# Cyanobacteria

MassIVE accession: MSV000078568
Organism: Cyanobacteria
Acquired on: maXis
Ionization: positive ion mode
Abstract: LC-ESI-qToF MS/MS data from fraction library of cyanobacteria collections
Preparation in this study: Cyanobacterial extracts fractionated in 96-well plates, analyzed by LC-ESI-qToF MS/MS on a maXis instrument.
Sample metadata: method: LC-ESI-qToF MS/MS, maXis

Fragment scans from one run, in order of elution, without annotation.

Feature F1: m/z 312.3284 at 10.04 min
102.091 9%, 116.104 4%, 119.086 6%, 149.135 4%, 156.033 4%, 172.167 4%, 175.043 4%, 239.146 4%, 244.111 6%, 266.880 4%, 275.265 6%, 276.293 5%, 312.325 100%

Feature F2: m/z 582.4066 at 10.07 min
185.130 9%, 214.156 12%, 226.950 12%, 231.201 11%, 231.246 11%, 240.902 9%, 243.945 12%, 244.185 10%, 245.178 13%, 268.285 9%, 284.312 10%, 310.844 9%, 315.168 9%, 335.181 9%, 341.095 9%, 372.336 10%, 389.252 10%, 449.151 12%, 532.490 9%, 539.383 9%, 552.328 11%, 564.504 11%, 571.419 9%, 572.424 10%, 579.356 15%, 580.267 12%, 580.425 11%, 582.405 100%

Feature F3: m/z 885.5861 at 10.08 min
413.266 29%, 414.270 11%, 495.299 100%, 496.302 35%, 497.309 5%, 885.577 7%

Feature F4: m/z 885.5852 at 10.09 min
131.087 4%, 158.959 4%, 189.017 4%, 200.971 3%, 223.102 4%, 235.948 3%, 238.115 4%, 342.895 4%, 360.327 5%, 410.470 4%, 412.949 4%, 413.265 55%, 414.269 12%, 417.130 3%, 442.176 3%, 477.538 4%, 487.374 3%, 495.299 100%, 496.301 39%, 497.306 9%, 504.727 4%, 524.834 4%, 561.259 3%, 647.792 4%, 737.032 3%, 745.795 4%, 826.429 4%, 885.582 12%

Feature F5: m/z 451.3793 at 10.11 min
114.090 5%, 189.164 5%, 199.091 5%, 213.127 5%, 222.158 6%, 223.141 5%, 253.278 7%, 317.164 5%, 371.299 6%, 385.175 5%, 404.825 5%, 409.233 5%, 413.112 7%, 413.267 31%, 413.342 5%, 414.257 9%, 414.310 6%, 448.274 5%, 449.278 6%, 451.376 100%

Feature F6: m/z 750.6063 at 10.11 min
151.056 4%, 189.018 8%, 199.147 5%, 219.107 3%, 234.161 4%, 293.073 4%, 301.138 12%, 310.010 4%, 335.914 4%, 357.020 4%, 361.324 4%, 366.895 4%, 413.266 100%, 413.415 4%, 413.937 4%, 414.270 31%, 415.272 16%, 472.264 4%, 684.445 4%, 693.352 6%, 709.377 50%, 709.809 4%, 710.384 23%, 711.382 21%, 712.383 17%, 747.852 4%, 747.917 4%, 748.461 4%

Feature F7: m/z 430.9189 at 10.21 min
90.977 9%, 95.882 7%, 109.100 7%, 109.118 7%, 133.089 9%, 158.965 17%, 207.209 7%, 221.136 7%, 226.951 100%, 228.955 14%, 266.167 6%, 294.954 8%, 311.282 8%, 314.854 7%, 329.391 10%, 360.322 9%, 362.202 13%, 362.933 9%, 393.405 14%, 397.236 6%, 412.360 7%, 415.261 7%, 416.354 7%, 428.293 7%, 429.169 9%, 429.250 9%, 429.321 21%, 429.414 7%

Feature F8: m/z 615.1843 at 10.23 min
157.121 8%, 224.141 8%, 227.061 8%, 277.182 11%, 311.146 8%, 362.927 8%, 365.147 8%, 381.232 8%, 393.374 8%, 421.233 10%, 457.328 8%, 460.213 13%, 461.233 12%, 483.874 8%, 534.264 11%, 545.366 9%, 547.287 9%, 586.135 8%, 586.191 13%, 587.183 12%, 598.147 9%, 611.427 12%, 612.519 9%, 613.178 96%, 613.339 44%, 613.420 12%, 613.504 8%, 615.178 100%

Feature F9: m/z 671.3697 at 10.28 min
153.061 4%, 220.125 3%, 226.952 8%, 338.338 9%, 362.915 3%, 401.932 4%, 465.229 5%, 525.318 6%, 528.309 17%, 529.308 5%, 572.295 6%, 573.301 6%, 573.349 4%, 574.288 3%, 574.364 3%, 580.269 7%, 581.271 7%, 581.882 4%, 625.369 4%, 667.318 9%, 667.402 3%, 668.319 22%, 668.403 5%, 668.488 4%, 669.325 7%, 669.414 5%, 669.471 10%, 671.364 100%

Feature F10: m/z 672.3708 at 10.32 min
226.947 51%, 269.202 44%, 335.141 80%, 435.242 44%, 466.288 58%, 485.173 55%, 491.215 68%, 502.231 77%, 510.214 61%, 526.207 45%, 528.227 45%, 536.778 50%, 537.206 47%, 540.201 54%, 569.229 56%, 570.256 69%, 571.217 65%, 586.238 88%, 588.234 52%, 595.214 91%, 596.293 44%, 613.225 54%, 615.204 55%, 643.358 47%, 668.311 54%, 668.928 46%, 670.422 58%, 672.369 100%

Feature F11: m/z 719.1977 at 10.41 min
226.951 12%, 275.089 8%, 306.880 8%, 480.562 8%, 506.272 9%, 507.277 11%, 533.258 9%, 543.133 9%, 544.166 9%, 581.157 11%, 583.160 9%, 615.167 9%, 630.174 17%, 632.177 12%, 698.540 9%, 705.488 8%, 715.433 17%, 715.484 9%, 715.590 14%, 716.504 9%, 716.568 8%, 717.189 100%, 717.369 11%, 717.402 8%, 717.463 13%, 717.505 12%, 717.593 9%, 719.195 89%

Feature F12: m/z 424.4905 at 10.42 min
156.102 23%, 173.079 23%, 185.016 28%, 195.120 26%, 245.069 19%, 302.137 28%, 307.111 20%, 333.045 32%, 335.082 21%, 364.200 28%, 376.796 19%, 379.296 20%, 385.175 26%, 421.405 22%, 422.210 29%, 422.439 19%, 424.489 100%

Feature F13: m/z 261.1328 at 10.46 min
202.857 7%, 245.876 5%, 248.172 5%, 248.960 7%, 259.077 5%, 259.126 12%, 261.131 100%

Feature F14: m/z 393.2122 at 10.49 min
115.059 7%, 133.022 7%, 154.134 7%, 158.960 6%, 158.990 7%, 165.088 9%, 183.069 6%, 185.891 6%, 199.144 7%, 213.077 8%, 226.951 10%, 242.038 8%, 246.051 8%, 327.231 7%, 346.779 6%, 349.263 6%, 391.206 6%, 391.261 6%, 393.210 100%

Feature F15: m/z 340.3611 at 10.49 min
183.115 5%, 209.166 6%, 221.221 4%, 293.155 5%, 338.354 5%, 340.357 100%

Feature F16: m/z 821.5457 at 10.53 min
113.063 9%, 158.962 9%, 164.133 11%, 187.122 11%, 226.954 8%, 239.120 10%, 285.198 10%, 317.128 9%, 322.144 9%, 331.170 10%, 333.213 8%, 363.278 11%, 400.942 9%, 414.775 10%, 436.241 8%, 482.225 10%, 495.293 11%, 510.278 8%, 538.011 10%, 565.295 10%, 578.563 8%, 714.440 9%, 759.497 9%, 761.492 10%, 770.896 9%, 777.547 9%, 817.520 10%, 821.536 100%

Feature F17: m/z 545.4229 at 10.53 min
147.083 7%, 156.961 8%, 203.110 7%, 219.172 7%, 226.944 6%, 242.924 7%, 242.945 9%, 250.259 6%, 270.981 7%, 277.278 7%, 289.100 7%, 320.172 8%, 333.165 8%, 342.276 6%, 405.999 8%, 418.847 8%, 419.278 10%, 430.846 8%, 439.143 8%, 453.904 7%, 455.216 7%, 481.249 7%, 487.761 6%, 512.303 6%, 518.226 7%, 522.680 9%, 542.331 10%, 545.417 100%

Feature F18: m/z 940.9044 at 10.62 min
179.124 9%, 226.950 38%, 232.889 10%, 245.109 8%, 265.965 11%, 285.245 11%, 292.879 10%, 372.873 9%, 413.294 9%, 422.186 9%, 492.877 9%, 521.402 9%, 522.595 100%, 523.595 49%, 544.353 10%, 595.333 10%, 609.833 9%, 634.865 10%, 667.370 9%, 685.455 10%, 697.450 11%, 713.355 10%, 728.461 12%, 775.301 10%, 804.831 11%, 808.489 11%, 874.435 9%, 938.691 13%

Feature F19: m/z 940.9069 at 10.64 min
124.047 8%, 133.081 10%, 135.010 8%, 179.073 8%, 200.954 10%, 207.115 9%, 226.950 13%, 294.944 8%, 362.922 8%, 430.917 18%, 459.229 8%, 519.400 9%, 522.593 100%, 522.844 10%, 523.598 46%, 524.608 19%, 525.578 8%, 538.302 9%, 553.329 8%, 621.289 8%, 633.202 10%, 634.879 10%, 687.390 8%, 688.455 9%, 725.242 9%, 855.495 9%, 889.306 8%, 938.644 9%

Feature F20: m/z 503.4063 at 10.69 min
93.072 10%, 120.133 9%, 134.061 9%, 135.080 10%, 135.123 10%, 136.081 10%, 143.066 9%, 152.063 12%, 158.962 9%, 169.061 9%, 184.892 27%, 192.063 14%, 200.115 10%, 201.011 10%, 227.058 11%, 257.134 9%, 265.953 10%, 289.145 10%, 295.111 12%, 320.861 10%, 371.982 13%, 459.203 10%, 500.512 14%, 500.809 13%, 501.323 9%, 501.386 26%, 501.482 9%, 503.401 100%

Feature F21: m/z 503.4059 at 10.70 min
125.042 9%, 135.082 19%, 136.099 11%, 141.068 12%, 147.078 10%, 151.061 10%, 165.095 15%, 166.119 12%, 181.090 9%, 192.063 9%, 197.971 10%, 224.087 17%, 228.022 11%, 228.948 12%, 351.842 9%, 369.017 9%, 374.377 9%, 385.706 11%, 393.382 10%, 411.229 10%, 422.877 9%, 439.147 9%, 459.233 9%, 462.159 9%, 500.853 15%, 501.345 16%, 501.515 10%, 503.401 100%

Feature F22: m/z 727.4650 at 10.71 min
226.947 12%, 229.120 8%, 265.956 9%, 276.236 9%, 287.087 8%, 300.886 9%, 305.172 9%, 343.256 11%, 349.192 8%, 357.249 10%, 365.318 9%, 403.204 9%, 428.243 8%, 441.279 14%, 456.831 15%, 513.344 10%, 524.825 10%, 570.439 9%, 583.937 9%, 593.804 8%, 641.476 8%, 644.929 11%, 645.572 13%, 701.471 8%, 723.474 8%, 724.015 9%, 725.485 9%, 727.454 100%

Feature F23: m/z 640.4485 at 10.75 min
158.973 5%, 171.048 5%, 196.165 4%, 214.151 12%, 226.955 7%, 228.024 5%, 231.201 4%, 232.204 5%, 257.240 4%, 272.195 4%, 283.260 6%, 287.064 5%, 311.297 4%, 311.930 4%, 336.933 4%, 395.272 5%, 432.927 4%, 441.307 4%, 506.323 4%, 570.322 5%, 574.314 5%, 606.864 4%, 611.420 5%, 632.702 5%, 637.336 5%, 637.406 5%, 638.496 37%, 640.446 100%

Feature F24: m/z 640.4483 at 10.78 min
151.146 4%, 156.132 3%, 222.119 4%, 226.952 6%, 228.016 4%, 228.948 4%, 275.178 4%, 283.261 4%, 284.809 4%, 304.966 4%, 306.888 3%, 310.988 4%, 347.261 4%, 384.375 3%, 464.253 4%, 469.215 4%, 492.780 4%, 505.742 4%, 556.221 4%, 556.484 4%, 559.526 4%, 569.307 5%, 637.354 6%, 637.389 8%, 637.480 5%, 637.973 6%, 638.489 14%, 640.443 100%

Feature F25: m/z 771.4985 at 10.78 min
158.963 64%, 179.182 21%, 184.983 20%, 191.093 16%, 195.005 23%, 217.079 16%, 226.950 100%, 239.031 18%, 240.118 16%, 243.085 21%, 251.194 25%, 265.966 35%, 362.920 30%, 429.298 17%, 430.913 44%, 446.729 20%, 498.905 49%, 499.906 17%, 549.496 17%, 566.888 47%, 621.482 19%, 624.263 17%, 634.851 26%, 634.889 51%, 689.812 19%, 736.503 20%, 768.469 23%, 768.854 19%

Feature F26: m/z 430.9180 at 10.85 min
110.055 5%, 149.028 3%, 158.962 13%, 226.950 100%, 227.953 10%, 268.243 3%, 369.205 4%, 428.274 7%, 428.303 4%, 429.173 4%, 429.207 7%, 429.277 3%, 429.318 13%

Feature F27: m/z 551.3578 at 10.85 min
158.972 8%, 186.152 8%, 187.147 8%, 214.119 8%, 215.087 9%, 224.200 7%, 228.241 11%, 243.122 9%, 254.276 8%, 256.267 9%, 313.097 8%, 345.028 7%, 352.794 7%, 378.432 7%, 379.199 8%, 442.294 7%, 455.335 9%, 465.256 10%, 477.238 11%, 481.266 13%, 482.255 8%, 484.290 8%, 492.550 7%, 512.402 8%, 548.448 10%, 549.305 10%, 549.336 7%, 551.356 100%

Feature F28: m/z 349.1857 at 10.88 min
106.948 9%, 219.953 7%, 239.995 7%, 241.103 8%, 311.121 6%, 347.175 6%, 347.244 8%, 349.181 100%

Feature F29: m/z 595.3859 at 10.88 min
174.078 9%, 175.090 13%, 225.098 9%, 226.952 28%, 252.880 11%, 263.243 11%, 282.325 13%, 283.262 11%, 283.319 14%, 324.945 11%, 347.788 9%, 389.852 10%, 447.200 9%, 459.715 11%, 462.681 13%, 463.186 10%, 482.795 10%, 505.277 11%, 523.521 11%, 525.281 15%, 526.300 16%, 529.018 11%, 529.366 12%, 548.247 10%, 577.367 11%, 593.358 16%, 593.689 9%, 595.380 100%

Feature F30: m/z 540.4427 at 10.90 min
154.070 10%, 163.112 16%, 181.118 15%, 181.138 8%, 184.887 16%, 185.024 7%, 217.096 7%, 226.949 9%, 239.077 7%, 244.097 10%, 270.978 8%, 301.255 8%, 302.261 8%, 305.290 8%, 333.895 8%, 366.170 8%, 404.904 8%, 406.929 7%, 457.111 10%, 471.369 7%, 493.380 7%, 493.561 9%, 507.314 8%, 507.807 8%, 537.615 17%, 538.588 21%, 538.855 7%, 540.435 100%

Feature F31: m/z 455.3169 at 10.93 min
184.895 3%, 186.141 2%, 209.228 2%, 218.927 3%, 220.949 2%, 239.151 2%, 289.087 2%, 301.203 2%, 307.233 2%, 318.873 4%, 320.866 6%, 331.065 2%, 344.784 2%, 385.191 3%, 389.173 2%, 391.316 2%, 417.325 3%, 417.813 2%, 433.526 3%, 452.516 4%, 452.736 2%, 452.808 2%, 453.205 3%, 453.341 2%, 453.480 2%, 455.312 100%

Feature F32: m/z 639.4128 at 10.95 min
175.960 6%, 185.135 7%, 190.165 6%, 266.222 7%, 297.148 6%, 301.725 6%, 323.178 6%, 327.183 6%, 330.254 6%, 342.953 6%, 343.115 6%, 357.196 6%, 361.240 6%, 363.935 6%, 365.135 6%, 385.276 6%, 442.364 6%, 507.130 8%, 539.419 6%, 570.308 6%, 591.308 8%, 595.293 6%, 598.512 6%, 636.398 6%, 636.492 11%, 637.366 8%, 637.411 10%, 639.406 100%

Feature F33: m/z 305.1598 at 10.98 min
176.103 5%, 201.844 6%, 234.115 6%, 303.112 5%, 303.203 5%, 305.156 100%

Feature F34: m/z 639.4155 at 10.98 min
107.973 10%, 129.991 9%, 173.084 8%, 186.888 7%, 214.156 8%, 223.090 8%, 227.205 10%, 232.983 8%, 250.255 7%, 261.132 7%, 265.959 12%, 283.252 9%, 293.223 9%, 302.175 7%, 310.318 7%, 358.118 8%, 420.343 9%, 430.910 10%, 443.328 7%, 523.016 9%, 547.212 7%, 569.307 10%, 570.317 7%, 581.323 7%, 608.894 8%, 636.927 7%, 637.431 11%, 639.407 100%

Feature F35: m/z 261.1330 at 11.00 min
118.130 4%, 126.894 4%, 187.052 3%, 246.120 5%, 246.854 4%, 259.053 4%, 259.085 6%, 259.158 4%, 261.130 100%

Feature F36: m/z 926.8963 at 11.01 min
226.952 23%, 280.143 10%, 295.942 8%, 352.088 8%, 426.289 8%, 430.910 11%, 437.231 8%, 454.172 12%, 494.565 100%, 495.569 42%, 496.569 14%, 521.934 9%, 540.173 9%, 561.354 8%, 566.264 9%, 573.367 9%, 582.872 9%, 586.807 11%, 706.679 9%, 721.592 8%, 843.776 9%, 859.542 11%, 887.135 10%, 922.006 10%, 923.016 10%, 923.620 14%, 923.666 9%, 924.699 12%

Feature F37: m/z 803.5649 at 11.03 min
108.037 3%, 109.922 4%, 158.964 5%, 177.111 4%, 219.154 4%, 226.952 6%, 232.166 6%, 246.113 3%, 259.126 3%, 362.925 6%, 372.214 7%, 373.217 5%, 384.182 4%, 388.389 4%, 422.194 5%, 430.917 9%, 466.222 100%, 467.228 34%, 468.220 11%, 491.336 3%, 494.556 3%, 527.313 3%, 799.629 4%, 801.059 3%, 803.562 21%

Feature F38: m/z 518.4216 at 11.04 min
184.886 17%, 243.935 31%, 251.883 15%, 270.315 17%, 360.375 17%, 361.324 13%, 385.179 17%, 426.215 14%, 441.295 11%, 454.286 15%, 470.208 14%, 474.442 16%, 477.230 15%, 477.318 21%, 478.305 11%, 505.345 16%, 507.355 18%, 515.351 34%, 515.383 24%, 516.346 18%, 518.417 100%

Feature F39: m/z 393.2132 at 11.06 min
124.085 7%, 129.986 8%, 151.105 9%, 158.963 10%, 167.992 8%, 178.985 7%, 191.129 7%, 212.204 7%, 226.948 8%, 315.157 6%, 317.015 7%, 325.178 7%, 328.077 8%, 331.279 7%, 390.179 8%, 390.356 7%, 391.203 5%, 393.208 100%

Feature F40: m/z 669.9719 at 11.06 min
132.091 9%, 158.964 15%, 200.954 11%, 226.953 35%, 256.257 9%, 265.957 9%, 283.266 9%, 314.275 10%, 321.260 10%, 335.210 9%, 361.244 9%, 362.931 17%, 430.788 10%, 430.913 19%, 462.848 10%, 498.902 10%, 502.248 12%, 580.278 10%, 582.240 11%, 602.496 16%, 646.977 9%, 658.831 9%, 661.332 11%, 667.403 38%, 668.322 9%, 668.407 11%, 668.464 9%, 669.967 100%

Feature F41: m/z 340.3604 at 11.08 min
133.983 6%, 145.007 6%, 172.106 6%, 228.229 6%, 242.260 6%, 268.125 6%, 297.159 7%, 310.932 5%, 321.315 7%, 338.214 6%, 338.348 7%, 340.358 100%

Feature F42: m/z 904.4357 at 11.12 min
128.062 6%, 158.962 8%, 217.111 8%, 226.949 35%, 227.968 7%, 253.880 7%, 265.957 11%, 362.920 15%, 430.917 15%, 482.531 8%, 494.569 11%, 498.893 20%, 553.413 6%, 575.261 9%, 575.380 7%, 576.272 15%, 634.882 7%, 661.317 13%, 702.858 10%, 703.814 7%, 746.399 8%, 770.846 19%, 807.974 7%, 837.314 6%, 837.602 7%, 902.495 8%, 902.701 12%, 904.425 100%

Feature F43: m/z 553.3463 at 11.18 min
112.075 7%, 136.006 6%, 158.116 12%, 168.034 7%, 168.070 7%, 199.094 5%, 213.109 8%, 254.242 6%, 285.821 7%, 298.342 5%, 418.913 7%, 430.165 6%, 441.216 17%, 478.433 7%, 479.443 6%, 483.284 6%, 493.567 6%, 497.280 100%, 498.281 27%, 499.285 9%, 506.379 6%, 510.499 6%, 518.335 8%, 546.013 7%, 550.621 15%, 551.358 62%, 551.629 13%, 551.817 7%

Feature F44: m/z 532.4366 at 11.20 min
90.977 10%, 163.150 12%, 226.951 37%, 232.847 9%, 260.085 9%, 261.239 9%, 275.125 8%, 295.145 8%, 363.155 9%, 418.978 9%, 435.257 8%, 452.816 8%, 453.790 11%, 455.304 8%, 458.351 8%, 465.387 9%, 467.200 9%, 471.792 8%, 514.563 11%, 529.309 9%, 529.375 8%, 529.813 38%, 529.871 8%, 530.279 8%, 530.325 8%, 530.392 8%, 530.448 10%, 532.432 100%

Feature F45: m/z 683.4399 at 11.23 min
134.999 7%, 156.142 9%, 158.963 6%, 177.106 6%, 215.064 6%, 224.976 6%, 233.051 6%, 235.133 6%, 283.829 6%, 355.071 7%, 362.392 7%, 367.181 7%, 383.245 7%, 400.986 6%, 413.230 6%, 444.872 7%, 463.252 6%, 480.436 7%, 486.914 7%, 598.212 6%, 613.336 12%, 650.949 7%, 654.467 9%, 679.472 8%, 680.433 7%, 681.379 6%, 681.512 9%, 683.431 100%

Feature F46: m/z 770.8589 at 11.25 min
140.051 18%, 145.096 20%, 158.967 39%, 189.093 22%, 192.152 21%, 218.136 19%, 225.039 20%, 226.951 81%, 293.203 18%, 294.944 18%, 325.189 21%, 328.214 18%, 331.228 19%, 335.152 19%, 430.914 100%, 442.759 18%, 498.911 54%, 500.908 21%, 554.449 18%, 566.877 59%, 607.417 18%, 623.374 18%, 636.880 18%, 693.587 18%, 713.446 19%, 756.760 19%, 767.520 29%, 768.543 28%

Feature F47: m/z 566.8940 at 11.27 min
158.964 33%, 184.042 9%, 215.086 9%, 226.954 81%, 239.142 9%, 262.253 18%, 265.962 9%, 277.103 7%, 286.137 9%, 294.937 37%, 362.925 100%, 363.929 11%, 364.919 8%, 430.470 8%, 430.913 51%, 431.916 8%, 432.945 11%, 437.768 7%, 456.312 10%, 470.320 11%, 532.366 8%, 546.508 10%, 547.524 13%, 548.438 8%, 563.312 8%, 564.363 10%, 564.604 9%, 565.363 15%

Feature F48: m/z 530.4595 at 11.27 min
116.056 9%, 139.026 8%, 200.951 8%, 226.952 21%, 262.250 11%, 283.168 8%, 287.138 8%, 290.283 10%, 307.216 7%, 331.177 8%, 333.125 9%, 397.224 8%, 420.780 7%, 456.248 7%, 463.272 10%, 463.778 11%, 483.507 8%, 486.526 9%, 487.927 11%, 492.263 9%, 495.828 8%, 522.343 7%, 527.431 8%, 528.264 8%, 528.328 9%, 528.474 7%, 528.555 16%, 530.455 100%

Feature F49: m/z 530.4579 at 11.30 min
65.022 1%, 107.965 1%, 158.963 2%, 213.793 1%, 220.219 2%, 225.113 1%, 226.949 18%, 227.959 1%, 232.124 2%, 258.921 1%, 260.236 1%, 287.165 1%, 294.933 1%, 303.301 1%, 305.144 1%, 316.788 1%, 327.933 1%, 329.124 1%, 386.148 2%, 397.077 2%, 463.247 1%, 481.519 1%, 482.519 3%, 522.357 1%, 527.346 1%, 528.331 2%, 528.555 3%, 530.454 100%

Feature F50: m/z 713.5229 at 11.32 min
158.955 6%, 190.088 7%, 226.947 12%, 228.205 5%, 272.251 6%, 273.152 6%, 282.092 6%, 290.171 6%, 312.950 6%, 355.292 6%, 359.257 5%, 363.870 6%, 365.227 6%, 373.323 8%, 446.410 7%, 446.907 6%, 549.245 5%, 577.966 8%, 608.394 6%, 632.396 7%, 637.416 8%, 668.481 6%, 698.465 7%, 710.666 13%, 711.349 7%, 711.424 14%, 711.663 13%, 713.516 100%

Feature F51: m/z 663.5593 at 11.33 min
119.086 8%, 134.087 8%, 223.227 7%, 226.952 10%, 281.073 7%, 294.943 14%, 311.304 8%, 331.776 6%, 358.217 7%, 362.929 9%, 388.405 8%, 388.934 6%, 452.155 8%, 455.339 7%, 460.920 6%, 474.807 8%, 490.909 7%, 495.224 9%, 530.457 10%, 531.442 7%, 556.766 9%, 650.491 7%, 659.467 7%, 660.570 6%, 660.652 6%, 661.380 9%, 661.472 12%, 663.555 100%
